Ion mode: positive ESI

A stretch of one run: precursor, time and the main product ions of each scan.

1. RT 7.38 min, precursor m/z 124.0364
m/z 83.0659 [0.07] | 112.0412 [0.15] | 124.0369 [1.00]

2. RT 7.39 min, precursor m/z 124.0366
m/z 88.0038 [0.27] | 124.0354 [1.00]

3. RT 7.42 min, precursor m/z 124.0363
m/z 83.0381 [0.15] | 124.0357 [1.00]

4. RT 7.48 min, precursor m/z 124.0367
m/z 106.0153 [0.56] | 107.0593 [0.33] | 124.0355 [1.00]

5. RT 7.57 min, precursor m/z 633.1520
m/z 223.0630 [0.10] | 225.0503 [0.10] | 227.0420 [0.11] | 355.0671 [0.11] | 356.0781 [0.08] | 371.1008 [0.13] | 373.0958 [0.10] | 373.1154 [0.13] | 431.0838 [0.11] | 633.1504 [1.00]

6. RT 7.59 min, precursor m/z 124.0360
m/z 83.0633 [1.00]

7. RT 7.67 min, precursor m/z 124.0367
m/z 123.0911 [0.14] | 124.0382 [0.07] | 124.0867 [1.00] | 124.1323 [0.02]

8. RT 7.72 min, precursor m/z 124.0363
m/z 98.0092 [0.39] | 124.0385 [1.00]

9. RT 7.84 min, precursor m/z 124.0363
m/z 83.0632 [0.25] | 124.0390 [1.00]

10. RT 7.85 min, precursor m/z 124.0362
m/z 83.0654 [0.31] | 124.0359 [1.00]

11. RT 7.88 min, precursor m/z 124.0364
m/z 78.9994 [0.29] | 82.0635 [0.25] | 83.0579 [0.60] | 95.0487 [0.27] | 124.0371 [1.00]

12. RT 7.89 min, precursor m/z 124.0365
m/z 83.0605 [1.00] | 124.0361 [0.88]

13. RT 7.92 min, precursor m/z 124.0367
m/z 123.0913 [0.15] | 123.5666 [0.03] | 124.0370 [0.15] | 124.0866 [1.00] | 124.1861 [0.04]

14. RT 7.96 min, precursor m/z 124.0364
m/z 96.0676 [0.23] | 124.0359 [1.00]

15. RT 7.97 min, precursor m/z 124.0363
m/z 123.0642 [0.05] | 123.0885 [0.15] | 124.0374 [0.20] | 124.0871 [1.00]

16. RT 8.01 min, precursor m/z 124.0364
m/z 97.0082 [0.32] | 124.0341 [1.00]

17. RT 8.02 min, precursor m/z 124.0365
m/z 123.0780 [0.05] | 123.0931 [0.09] | 124.0363 [0.18] | 124.0611 [0.04] | 124.0867 [1.00]

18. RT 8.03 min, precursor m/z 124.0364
m/z 81.0708 [0.21] | 83.0630 [0.26] | 107.0599 [0.32] | 124.0359 [1.00]

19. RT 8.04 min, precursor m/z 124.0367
m/z 83.0619 [0.24] | 124.0377 [1.00]

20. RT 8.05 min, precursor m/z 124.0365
m/z 123.0903 [0.16] | 124.0358 [0.38] | 124.0864 [1.00]

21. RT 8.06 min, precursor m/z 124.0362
m/z 83.0613 [0.22] | 124.0365 [1.00]

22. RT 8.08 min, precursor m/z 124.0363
m/z 83.0614 [1.00]

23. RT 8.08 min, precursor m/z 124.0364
m/z 83.0578 [0.26] | 107.0570 [0.14] | 124.0392 [1.00]

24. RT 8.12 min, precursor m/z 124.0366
m/z 123.0911 [0.17] | 123.9625 [0.05] | 124.0374 [0.17] | 124.0868 [1.00]

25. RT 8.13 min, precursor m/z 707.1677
m/z 223.0647 [0.10] | 224.0627 [0.10] | 299.0610 [0.14] | 300.0615 [0.07] | 355.0645 [0.08] | 357.0734 [0.10] | 371.0930 [0.10] | 373.0982 [0.16] | 431.0824 [0.11] | 707.1675 [1.00]

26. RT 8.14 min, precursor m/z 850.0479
m/z 212.9157 [0.13] | 217.9655 [0.15] | 245.9396 [0.17] | 246.9283 [0.12] | 299.0558 [0.11] | 301.0645 [0.15] | 348.9745 [0.12] | 675.9677 [0.14] | 808.0012 [1.00] | 809.0097 [0.18]

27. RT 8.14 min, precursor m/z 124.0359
m/z 123.0516 [0.09] | 123.0896 [0.14] | 124.0372 [0.31] | 124.0863 [1.00]

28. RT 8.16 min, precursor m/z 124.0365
m/z 83.0611 [0.43] | 107.0468 [0.58] | 124.0356 [1.00]

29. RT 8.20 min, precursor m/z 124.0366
m/z 78.0343 [0.17] | 83.0604 [0.23] | 96.9919 [0.26] | 124.0388 [1.00]

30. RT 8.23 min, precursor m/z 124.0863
m/z 83.0603 [0.06] | 124.0863 [1.00]

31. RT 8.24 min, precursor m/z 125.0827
m/z 94.0247 [1.00]

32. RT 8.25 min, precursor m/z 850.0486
m/z 181.0883 [0.05] | 185.9454 [0.09] | 228.0625 [0.05] | 366.9975 [0.06] | 451.9514 [0.06] | 675.9849 [0.11] | 695.9841 [0.07] | 808.0010 [1.00] | 808.9962 [0.12] | 850.0472 [0.07]

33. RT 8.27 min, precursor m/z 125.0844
m/z 83.0603 [0.19] | 106.0229 [0.16] | 125.0845 [1.00]

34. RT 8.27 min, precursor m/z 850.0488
m/z 123.0401 [0.05] | 243.9404 [0.04] | 245.9384 [0.11] | 635.9698 [0.04] | 675.9896 [0.09] | 807.9996 [1.00] | 809.0000 [0.16]

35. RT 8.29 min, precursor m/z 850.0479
m/z 175.9889 [0.12] | 184.0753 [0.17] | 236.9550 [0.14] | 245.9368 [0.30] | 246.9185 [0.19] | 250.9116 [0.18] | 359.9497 [0.15] | 451.9484 [0.11] | 808.0067 [1.00] | 808.9909 [0.44]

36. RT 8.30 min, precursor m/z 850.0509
m/z 134.1089 [0.06] | 237.1135 [0.08] | 245.9364 [0.12] | 246.9198 [0.15] | 254.9655 [0.09] | 274.9828 [0.08] | 675.9749 [0.24] | 693.9976 [0.10] | 807.9969 [1.00] | 809.0085 [0.31]

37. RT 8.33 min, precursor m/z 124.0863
m/z 83.0590 [0.06] | 124.0854 [1.00]

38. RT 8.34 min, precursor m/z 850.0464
m/z 167.0365 [0.08] | 212.9184 [0.12] | 245.9398 [0.28] | 246.9129 [0.13] | 297.9363 [0.10] | 431.9491 [0.16] | 523.9499 [0.10] | 563.9737 [0.21] | 675.9792 [0.22] | 808.0081 [1.00]

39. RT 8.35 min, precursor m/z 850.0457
m/z 165.0515 [0.11] | 183.9589 [0.10] | 212.9138 [0.20] | 243.9409 [0.15] | 244.9226 [0.11] | 245.9364 [0.20] | 246.9200 [0.10] | 248.9304 [0.12] | 808.0007 [1.00] | 809.0039 [0.33]

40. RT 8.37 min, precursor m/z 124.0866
m/z 123.0895 [0.15] | 124.0388 [0.16] | 124.0854 [1.00]

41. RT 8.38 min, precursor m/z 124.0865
m/z 83.0603 [0.02] | 124.0873 [1.00]

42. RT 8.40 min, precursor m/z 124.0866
m/z 95.0445 [0.03] | 124.0870 [1.00]

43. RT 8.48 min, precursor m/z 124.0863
m/z 83.0678 [0.04] | 124.0868 [1.00]

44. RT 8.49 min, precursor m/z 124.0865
m/z 83.0628 [0.15] | 124.0869 [1.00]

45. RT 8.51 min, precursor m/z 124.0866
m/z 83.0596 [0.10] | 124.0859 [1.00]

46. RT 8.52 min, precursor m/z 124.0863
m/z 83.0605 [0.05] | 124.0862 [1.00]

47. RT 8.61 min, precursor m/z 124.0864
m/z 83.0603 [0.03] | 124.0870 [1.00]

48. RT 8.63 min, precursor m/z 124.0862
m/z 123.0650 [0.03] | 123.0820 [0.12] | 124.0362 [0.17] | 124.0862 [1.00]

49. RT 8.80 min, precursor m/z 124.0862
m/z 83.0622 [0.05] | 124.0853 [1.00]

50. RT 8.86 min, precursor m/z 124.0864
m/z 123.0931 [0.10] | 124.0396 [0.12] | 124.0865 [1.00]

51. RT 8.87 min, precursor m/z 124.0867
m/z 123.0888 [0.06] | 123.1428 [0.06] | 124.0371 [0.13] | 124.0858 [1.00]

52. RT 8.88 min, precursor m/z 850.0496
m/z 122.0798 [0.06] | 243.9427 [0.06] | 245.9340 [0.15] | 246.9196 [0.06] | 299.9209 [0.05] | 431.9422 [0.05] | 583.9721 [0.06] | 675.9775 [0.12] | 808.0040 [1.00] | 808.9963 [0.21]

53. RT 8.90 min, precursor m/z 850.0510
m/z 185.9478 [0.06] | 227.9256 [0.06] | 245.9379 [0.06] | 248.9176 [0.04] | 675.9766 [0.12] | 694.0062 [0.07] | 808.0018 [1.00] | 809.0101 [0.17] | 850.0458 [0.05]

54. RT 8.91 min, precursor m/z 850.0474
m/z 228.9125 [0.04] | 241.9478 [0.04] | 245.9342 [0.08] | 247.9231 [0.04] | 319.9296 [0.04] | 655.9536 [0.04] | 675.9841 [0.10] | 693.9974 [0.04] | 807.9995 [1.00] | 809.0034 [0.20]

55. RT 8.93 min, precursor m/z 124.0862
m/z 123.0478 [0.04] | 123.0759 [0.06] | 123.9668 [0.02] | 124.0374 [0.12] | 124.0862 [1.00] | 124.1558 [0.02]

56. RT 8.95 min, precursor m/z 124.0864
m/z 106.0655 [0.06] | 124.0865 [1.00]

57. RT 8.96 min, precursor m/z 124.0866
m/z 83.0607 [0.05] | 107.0605 [0.13] | 124.0853 [1.00]

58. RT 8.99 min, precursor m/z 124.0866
m/z 83.0566 [0.03] | 124.0864 [1.00]

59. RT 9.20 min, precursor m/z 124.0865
m/z 83.0535 [0.05] | 124.0861 [1.00]

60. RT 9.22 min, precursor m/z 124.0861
m/z 83.0614 [0.04] | 124.0852 [1.00]
